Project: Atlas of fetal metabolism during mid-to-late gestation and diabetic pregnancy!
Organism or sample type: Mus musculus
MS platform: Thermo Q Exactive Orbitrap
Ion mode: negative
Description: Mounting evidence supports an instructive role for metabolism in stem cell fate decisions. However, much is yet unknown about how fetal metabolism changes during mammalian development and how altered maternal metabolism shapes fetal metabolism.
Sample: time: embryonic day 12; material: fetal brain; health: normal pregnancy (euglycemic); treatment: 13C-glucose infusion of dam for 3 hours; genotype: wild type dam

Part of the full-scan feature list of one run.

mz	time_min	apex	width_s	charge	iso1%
94.9823	10.94	1.4e4	101	-	-
252.4678	11.00	3.2e4	24	-	-
525.9247	11.00	2.6e4	27	-	-
249.1441	11.00	1.9e4	14	-	-
356.8969	11.00	1.5e4	90	-	-
128.0703	11.00	1.4e4	47	-	-
286.0674	11.05	7.0e4	17	-	-
326.0596	11.05	6.6e4	17	-	-
402.0548	11.05	4.4e4	17	-	-
130.0314	11.05	2.8e4	14	-	-
348.0415	11.05	2.6e4	14	-	-
230.9854	11.05	1.5e4	493	-	-
462.0657	11.11	1.3e5	17	1	36
304.0603	11.11	1.0e5	21	-	-
230.5290	11.11	8.6e4	17	2	33
216.9274	11.11	3.6e4	99	-	-
189.1238	11.11	2.6e4	21	-	-
191.0563	11.11	2.4e4	24	-	-
325.0339	11.11	2.3e4	17	-	-
484.0479	11.11	2.0e4	14	-	-
166.0649	11.11	1.5e4	270	-	-
422.0865	11.17	1.1e5	18	1	20
191.0500	11.17	6.4e4	21	-	-
248.0227	11.17	2.9e4	28	-	-
251.0406	11.17	2.4e4	24	-	-
182.9988	11.17	1.9e4	48	-	-
189.0724	11.17	1.4e4	14	-	-
154.9972	11.17	1.3e4	41	-	-
131.0812	11.23	1.6e5	24	1	7
117.0179	11.23	1.1e5	24	-	-
116.9815	11.23	5.6e4	28	-	-
161.0077	11.23	3.4e4	21	-	-
464.0965	11.23	3.1e4	17	-	-
126.0295	11.23	1.8e4	159	-	-
171.0742	11.23	1.6e4	24	-	-
232.0453	11.23	1.3e4	14	-	-
247.9628	11.28	6.5e4	21	-	-
190.9508	11.28	5.6e4	17	-	-
386.0325	11.28	3.1e4	21	-	-
336.0565	11.28	3.1e4	21	-	-
